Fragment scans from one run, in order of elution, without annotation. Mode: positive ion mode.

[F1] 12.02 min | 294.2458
152.109 5
153.202 3
170.135 79
196.239 3
210.166 23
224.195 11
241.192 7
259.223 24
276.259 92
277.251 100

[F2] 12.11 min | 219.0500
77.038 2
95.075 4
105.038 5
120.937 8
135.074 3
137.175 4
140.938 100
159.055 12
163.076 6
173.143 3
175.949 5
177.165 19
177.962 17
201.213 32
202.199 3

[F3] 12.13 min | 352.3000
137.091 9
173.142 9
193.188 7
212.140 8
222.189 7
234.055 13
251.277 9
271.243 11
274.930 9
278.340 10
282.208 13
289.251 27
292.187 14
293.128 24
294.277 32
296.204 9
316.326 17
317.355 29
320.119 9
334.262 98
335.259 100
335.898 8

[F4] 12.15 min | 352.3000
95.096 6
131.118 9
137.113 7
164.093 5
171.125 7
177.206 7
238.111 6
239.276 6
249.103 10
254.826 13
271.173 8
282.283 13
289.207 28
291.980 25
293.160 7
294.306 50
307.313 39
308.031 8
323.747 8
325.316 9
334.337 100
335.256 59

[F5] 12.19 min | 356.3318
103.916 8
108.046 13
136.976 7
207.136 8
285.012 47
286.013 100
287.009 37
326.045 14

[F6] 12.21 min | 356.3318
108.991 12
180.171 14
181.208 16
245.100 26
255.034 10
256.056 9
266.957 26
267.973 99
269.040 39
271.042 15
274.074 10
284.849 17
286.142 17
296.075 20
310.267 9
311.288 69
320.070 17
326.103 37
338.276 100
339.198 88
340.112 17
347.361 10

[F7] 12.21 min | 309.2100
115.040 35
121.103 2
133.103 3
161.098 2
165.056 8
175.114 4
179.109 4
193.124 11
197.083 5
203.109 4
221.120 91
249.188 3
253.146 100
277.183 7
309.209 36

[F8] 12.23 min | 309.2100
114.995 8
161.141 4
193.081 4
199.137 3
221.103 71
231.165 4
239.141 2
253.147 100
259.172 3
263.267 10
277.131 54
281.203 3
291.149 12

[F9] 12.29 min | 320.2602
115.062 3
123.076 2
156.154 1
192.090 1
204.105 4
211.010 7
220.105 2
244.256 1
257.123 3
264.120 2
274.289 10
275.249 3
278.273 3
285.340 4
292.244 5
302.020 23
303.258 15
307.136 2
320.257 100

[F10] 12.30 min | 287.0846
97.006 4
98.985 3
111.022 2
125.001 4
160.978 5
162.975 2
177.069 100
222.971 3
224.968 5
244.266 14
245.270 4
269.193 4
287.084 47

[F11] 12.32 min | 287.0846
95.092 4
177.052 100
185.091 4
187.074 6
191.123 6
205.222 6
213.193 5
223.082 4
225.102 13
226.288 5
227.204 12
229.166 6
231.144 10
241.250 15
243.216 6
244.263 47
245.167 24
251.127 4
255.218 8
259.188 14
269.198 82
270.181 9

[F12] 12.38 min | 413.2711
129.077 7
131.170 6
184.104 7
185.170 8
255.228 10
257.040 8
263.123 8
268.299 8
269.245 17
299.295 21
301.191 100
302.199 8
325.075 7
329.113 7
331.279 16
353.105 7
357.181 11
367.440 10
371.159 8
392.809 7
395.251 49
396.373 53

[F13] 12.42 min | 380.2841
151.108 9
180.978 9
187.214 4
219.138 4
222.253 11
239.183 5
283.180 6
296.222 4
298.842 4
301.094 7
317.124 7
319.210 5
320.224 14
322.252 3
324.296 9
326.175 6
335.198 100
349.169 11
354.861 6
362.211 64
363.185 58
372.672 9

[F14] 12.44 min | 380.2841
181.015 20
204.068 9
223.091 7
226.135 7
250.050 6
275.187 7
292.979 9
299.130 9
317.271 12
320.174 8
321.001 9
322.194 8
334.152 12
335.155 88
336.031 11
338.088 9
345.196 8
348.163 7
362.208 94
363.253 100
364.059 15
373.067 12

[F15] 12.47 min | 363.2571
89.098 4
99.122 52
148.871 34
195.120 18
213.124 5
221.058 7
223.111 3
232.069 3
247.063 100
265.152 16
279.091 4
301.314 4
303.711 5
305.232 6
316.345 13
317.274 8
318.080 8
319.251 7
322.232 5
345.235 68
347.085 6
355.009 9

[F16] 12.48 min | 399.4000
98.985 5
101.097 13
121.017 3
128.954 5
129.056 4
139.982 3
143.012 10
194.223 3
199.075 100
213.057 27
251.831 4
276.819 3
299.165 37
396.275 4

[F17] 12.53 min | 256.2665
81.059 10
95.096 6
139.053 5
144.121 25
156.013 11
159.022 10
170.193 6
172.214 8
173.096 12
186.193 11
197.002 5
200.139 7
206.230 16
207.150 18
212.102 11
213.093 15
221.167 9
224.233 56
228.258 71
236.940 5
238.231 100
239.134 16

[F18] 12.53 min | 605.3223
121.102 5
147.117 5
154.161 8
159.082 12
193.043 11
213.165 16
215.145 34
223.054 25
225.072 5
241.064 9
243.177 14
271.208 78
279.117 100
297.127 15
335.180 90
343.090 6
353.188 4
361.096 4
493.197 4
549.259 4
588.374 8
605.322 71

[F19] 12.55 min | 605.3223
158.958 7
215.164 15
223.039 9
241.097 16
243.141 8
271.147 31
279.090 47
297.107 9
335.183 100
336.184 3
343.075 6
353.125 6
399.008 4
417.112 2
437.204 3
493.206 26
549.227 56
550.198 4
587.465 9
588.521 9
595.752 2

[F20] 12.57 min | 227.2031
95.106 2
101.125 3
121.137 4
135.121 3
137.140 2
142.147 3
143.188 2
145.093 3
155.126 2
159.072 3
167.196 3
169.135 3
171.176 9
185.186 7
191.234 33
199.200 4
209.142 100
210.100 6

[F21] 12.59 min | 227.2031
96.885 6
109.082 3
111.055 3
113.055 3
127.119 3
135.098 5
137.086 3
139.137 3
143.062 4
155.011 3
167.178 5
171.132 15
177.135 15
181.185 9
185.181 3
191.240 29
195.146 91
199.132 6
206.067 3
209.134 100
210.088 4
211.167 4

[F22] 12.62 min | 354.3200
103.084 100
175.087 46
267.001 38
269.088 5
276.218 3
285.036 6
294.220 4
295.312 3
302.113 5
309.088 6
318.245 6
319.253 4
325.069 9
327.157 3
336.252 20
337.275 40
339.175 4

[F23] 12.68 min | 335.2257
113.097 8
123.038 5
149.013 32
177.149 13
195.230 13
204.942 100
215.190 9
223.108 46
258.175 5
261.160 13
264.040 5
272.219 5
275.179 6
281.317 4
289.250 13
291.849 8
299.263 9
303.227 13
307.284 5
317.250 89
325.852 8
326.686 9

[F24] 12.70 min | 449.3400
179.111 29
235.192 13
271.922 10
315.254 9
336.384 32
352.747 14
362.396 14
367.127 10
369.253 10
370.191 9
393.071 100
405.425 20
407.225 13
413.201 22
417.406 11
427.800 18
428.463 13
431.311 78
432.387 22
433.185 54
440.019 22
441.157 23

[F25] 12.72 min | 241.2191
69.091 6
85.007 3
94.916 4
111.129 12
123.109 11
135.176 6
145.051 10
149.135 9
153.119 6
157.100 5
163.177 4
167.191 7
171.116 5
181.166 18
181.934 9
195.190 8
198.136 4
205.096 55
209.181 38
213.161 13
223.120 100
224.039 3

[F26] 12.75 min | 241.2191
71.089 2
111.060 3
121.134 6
129.986 2
139.100 3
149.172 4
153.104 2
163.212 5
181.032 10
181.960 2
191.153 9
195.200 4
199.188 3
205.119 55
205.786 3
209.202 15
213.208 3
223.211 100
224.179 6

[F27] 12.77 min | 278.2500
142.076 3
149.157 2
152.079 7
163.144 3
164.797 2
166.140 4
177.172 6
182.177 4
194.180 3
196.221 5
204.191 2
208.220 5
218.237 2
222.236 5
233.210 7
243.291 37
250.200 4
260.269 20
261.217 100
262.096 4

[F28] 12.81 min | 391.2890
113.122 34
149.005 100
167.008 23
259.145 6
261.100 18
279.146 98
327.344 3
345.244 3
346.293 8
355.388 4
373.330 16
374.117 3

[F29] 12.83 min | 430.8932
208.907 8
210.967 4
311.387 2
318.891 45
319.912 2
320.895 100
341.091 3
342.000 8
343.063 15
375.289 5
395.227 2
412.278 6
413.166 21
414.189 2

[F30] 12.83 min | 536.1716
149.046 45
167.057 22
221.086 8
223.066 10
225.046 3
239.097 6
281.054 44
299.065 100
326.969 3
341.022 5
344.980 21
355.073 3
359.031 19
415.041 47
503.109 3

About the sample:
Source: Mus musculus
Mass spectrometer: LTQ Orbitrap Velos
Preparation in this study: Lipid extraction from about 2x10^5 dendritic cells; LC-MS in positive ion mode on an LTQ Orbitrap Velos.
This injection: time: 8 h; treatment: West Nile virus wild type (WNV-NY); material: dendritic cells; method: lipidomics, positive mode, LTQ Orbitrap Velos
Study: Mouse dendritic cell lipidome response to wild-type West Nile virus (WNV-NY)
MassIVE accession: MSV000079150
